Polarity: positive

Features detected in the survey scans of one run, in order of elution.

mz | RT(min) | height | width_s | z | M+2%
596.603 | 15.67 | 1.1e2 | 13 | - | -
571.467 | 15.67 | 1.0e2 | 11 | - | -
503.418 | 15.67 | 8.6e1 | 4 | - | -
505.444 | 15.67 | 8.3e1 | 9 | - | -
479.422 | 15.67 | 8.2e1 | 20 | - | -
554.441 | 15.67 | 6.2e1 | 6 | - | -
514.531 | 15.67 | 5.3e1 | 6 | - | -
641.541 | 15.67 | 5.3e1 | 2 | - | -
499.499 | 15.67 | 5.1e1 | 9 | - | -
663.653 | 15.67 | 5.0e1 | 4 | - | -
373.248 | 15.67 | 4.1e1 | 5 | - | -
339.263 | 15.67 | 3.8e1 | 3 | - | -
385.347 | 15.67 | 3.6e1 | 4 | - | -
500.519 | 15.67 | 3.6e1 | 6 | - | -
428.417 | 15.67 | 3.3e1 | 4 | - | -
593.570 | 15.68 | 8.3e1 | 10 | - | -
491.429 | 15.68 | 7.7e1 | 4 | - | -
587.524 | 15.68 | 6.9e1 | 3 | - | -
394.344 | 15.68 | 6.0e1 | 9 | - | -
575.422 | 15.68 | 5.6e1 | 7 | - | -
649.629 | 15.68 | 5.1e1 | 6 | - | -
707.492 | 15.68 | 4.6e1 | 3 | - | -
625.507 | 15.68 | 4.5e1 | 4 | - | -
472.483 | 15.68 | 3.5e1 | 6 | - | -
603.554 | 15.69 | 8.1e1 | 16 | - | -
746.560 | 15.69 | 7.4e1 | 7 | - | -
605.572 | 15.69 | 7.1e1 | 6 | - | -
596.503 | 15.69 | 6.3e1 | 7 | - | -
619.448 | 15.69 | 5.8e1 | 9 | - | -
597.617 | 15.69 | 4.7e1 | 6 | - | -
282.274 | 15.69 | 4.5e1 | 6 | - | -
480.446 | 15.69 | 1.1e2 | 4 | - | -
545.462 | 15.69 | 7.8e1 | 4 | - | -
488.393 | 15.69 | 7.0e1 | 4 | - | -
635.615 | 15.69 | 7.0e1 | 6 | - | -
217.104 | 15.69 | 3.8e1 | 17 | - | -
582.591 | 15.70 | 1.1e2 | 14 | 1 | -
637.639 | 15.70 | 6.6e1 | 5 | - | -
555.563 | 15.70 | 5.9e1 | 13 | - | -
556.576 | 15.70 | 5.3e1 | 6 | - | -
